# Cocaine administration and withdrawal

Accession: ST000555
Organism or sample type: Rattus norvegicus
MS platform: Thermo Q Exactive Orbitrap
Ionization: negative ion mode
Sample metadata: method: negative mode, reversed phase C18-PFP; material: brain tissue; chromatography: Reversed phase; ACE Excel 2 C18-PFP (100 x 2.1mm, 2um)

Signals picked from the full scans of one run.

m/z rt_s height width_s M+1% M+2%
986.8 317 1.0e4 3 - -
513.0 317 9.8e3 3 - -
641.3 317 9.4e3 8 - -
561.8 317 8.6e3 3 - -
324.3 317 7.4e3 2 - -
962.3 317 7.1e3 4 - -
739.5 317 6.8e3 3 - -
976.1 317 5.7e3 3 - -
951.3 317 2.8e4 3 63 -
291.3 317 2.5e4 3 - -
519.3 317 1.5e4 2 - -
864.3 317 1.5e4 4 - -
826.6 317 1.5e4 7 - -
902.3 317 1.2e4 2 - -
512.3 317 1.0e4 2 - -
726.7 317 9.1e3 9 - -
671.8 317 8.7e3 3 - -
942.1 317 8.6e3 3 - -
630.6 317 6.8e3 3 - -
642.3 317 6.6e3 5 - -
421.3 318 3.5e4 1 27 -
658.5 318 1.9e4 1 - -
917.8 318 1.8e4 4 - -
958.5 318 1.6e4 4 - -
906.1 318 1.4e4 7 47 -
639.1 318 1.4e4 3 - -
129.1 318 1.1e4 3 - -
810.6 318 1.1e4 5 - -
971.6 318 1.1e4 3 - -
807.7 318 7.8e3 4 - -
219.3 318 7.6e3 2 - -
272.9 318 3.7e4 2 - -
903.0 318 2.4e4 7 - -
157.1 318 2.0e4 3 - -
615.4 318 1.9e4 2 - -
698.7 318 1.7e4 3 - -
981.7 318 1.7e4 4 - -
659.7 318 1.6e4 2 - -
912.4 318 1.5e4 4 - -
393.3 318 1.5e4 4 - -
